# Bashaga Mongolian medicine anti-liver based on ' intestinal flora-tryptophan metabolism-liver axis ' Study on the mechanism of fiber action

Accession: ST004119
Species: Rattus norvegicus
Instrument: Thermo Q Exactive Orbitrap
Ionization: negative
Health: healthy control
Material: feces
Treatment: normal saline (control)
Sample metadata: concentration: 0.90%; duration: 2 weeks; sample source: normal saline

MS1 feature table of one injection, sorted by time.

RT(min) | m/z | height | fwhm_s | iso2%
6.56 | 281.132 | 3.7e4 | 20 | -
6.56 | 285.952 | 3.7e4 | 17 | -
6.56 | 568.220 | 3.4e4 | 17 | -
6.56 | 427.285 | 3.4e4 | 13 | -
6.56 | 218.868 | 3.2e4 | 20 | -
6.56 | 493.262 | 3.1e4 | 15 | -
6.56 | 344.865 | 3.1e4 | 9 | -
6.59 | 262.858 | 1.6e5 | 59 | -
6.59 | 493.354 | 1.5e5 | 13 | -
6.59 | 212.884 | 1.3e5 | 168 | -
6.59 | 353.849 | 1.0e5 | 59 | -
6.59 | 362.875 | 9.8e4 | 139 | -
6.59 | 343.249 | 9.6e4 | 11 | -
6.59 | 342.844 | 9.6e4 | 74 | -
6.59 | 249.849 | 5.9e4 | 67 | -
6.59 | 536.193 | 5.0e4 | 11 | -
6.59 | 241.911 | 3.4e4 | 13 | -
6.59 | 225.897 | 3.2e4 | 20 | -
6.59 | 574.237 | 3.2e4 | 15 | -
6.59 | 523.272 | 2.7e4 | 17 | -
6.59 | 443.281 | 2.5e4 | 20 | -
6.59 | 268.824 | 2.1e4 | 19 | -
6.59 | 480.794 | 1.4e4 | 11 | -
6.63 | 323.223 | 2.5e5 | 7 | -
6.63 | 473.364 | 2.2e5 | 9 | -
6.63 | 334.863 | 1.2e5 | 59 | -
6.63 | 249.149 | 1.1e5 | 15 | -
6.63 | 345.211 | 1.0e5 | 11 | -
6.63 | 537.289 | 9.6e4 | 17 | -
6.63 | 517.317 | 5.8e4 | 13 | -
6.63 | 510.300 | 5.2e4 | 11 | -
6.63 | 279.861 | 4.1e4 | 57 | -
6.63 | 232.858 | 3.3e4 | 17 | -
6.63 | 234.856 | 2.5e4 | 15 | -
6.67 | 235.926 | 2.9e5 | 28 | -
6.67 | 144.942 | 1.8e5 | 183 | -
6.67 | 371.190 | 1.6e5 | 11 | -
6.67 | 193.910 | 1.5e5 | 87 | -
6.67 | 325.854 | 1.1e5 | 144 | -
6.67 | 240.902 | 1.0e5 | 89 | -
6.67 | 415.270 | 9.9e4 | 13 | -
6.67 | 196.926 | 7.3e4 | 54 | -
6.67 | 489.359 | 6.2e4 | 17 | -
6.67 | 196.906 | 5.3e4 | 54 | -
6.67 | 492.771 | 4.5e4 | 20 | -
6.67 | 539.359 | 4.4e4 | 59 | -
6.67 | 100.952 | 4.3e4 | 43 | -
6.67 | 263.866 | 4.1e4 | 20 | -
6.67 | 685.364 | 4.1e4 | 7 | -
6.67 | 123.893 | 3.7e4 | 15 | -
6.67 | 299.730 | 3.6e4 | 15 | -
6.67 | 501.283 | 3.3e4 | 26 | -
6.67 | 724.383 | 3.3e4 | 20 | -
6.67 | 525.288 | 3.2e4 | 24 | -
6.67 | 453.786 | 3.0e4 | 15 | -
6.67 | 159.859 | 2.9e4 | 15 | -
6.67 | 245.903 | 2.6e4 | 17 | -
6.67 | 246.864 | 2.5e4 | 11 | -
6.67 | 126.880 | 2.5e4 | 17 | -
6.67 | 192.932 | 2.2e4 | 15 | -
6.67 | 552.724 | 1.8e4 | 15 | -
6.70 | 307.856 | 4.7e5 | 70 | -
6.70 | 245.895 | 4.3e5 | 70 | -
6.70 | 433.296 | 4.3e5 | 9 | -
6.70 | 186.897 | 3.3e5 | 176 | -
6.70 | 588.331 | 3.2e5 | 9 | -
6.70 | 239.903 | 3.1e5 | 87 | -
6.70 | 187.941 | 2.0e5 | 204 | -
6.70 | 205.839 | 1.1e5 | 52 | -
6.70 | 511.273 | 7.3e4 | 15 | -
6.70 | 393.265 | 7.1e4 | 13 | -
6.70 | 147.941 | 6.3e4 | 185 | -
6.70 | 292.869 | 3.7e4 | 9 | -
6.70 | 496.336 | 3.5e4 | 9 | -
6.70 | 404.846 | 3.5e4 | 20 | -
6.70 | 275.906 | 3.3e4 | 30 | -
6.70 | 217.865 | 3.2e4 | 15 | -
6.70 | 179.935 | 3.2e4 | 50 | -
6.70 | 117.054 | 3.0e4 | 19 | -
6.70 | 472.833 | 3.0e4 | 28 | -
6.70 | 178.923 | 2.7e4 | 17 | -
6.70 | 129.018 | 2.7e4 | 78 | -
6.70 | 264.874 | 2.5e4 | 15 | -
6.70 | 117.018 | 2.0e4 | 30 | -
6.70 | 259.878 | 1.7e4 | 13 | -
6.74 | 285.207 | 2.8e5 | 15 | -
6.74 | 485.327 | 2.1e5 | 11 | -
6.74 | 131.070 | 3.5e4 | 24 | -
6.74 | 513.289 | 3.3e4 | 11 | -
6.74 | 950.581 | 3.3e4 | 20 | -
6.74 | 125.898 | 2.8e4 | 20 | -
6.78 | 457.332 | 4.1e5 | 9 | -
6.78 | 449.327 | 4.1e5 | 11 | -
6.78 | 170.883 | 3.1e5 | 170 | -
6.78 | 265.217 | 2.7e5 | 6 | -
6.78 | 434.268 | 2.5e5 | 9 | -
6.78 | 641.463 | 2.2e5 | 39 | -
6.78 | 735.445 | 2.1e5 | 20 | -
6.78 | 521.242 | 1.9e5 | 9 | -
6.78 | 153.899 | 1.8e5 | 131 | -
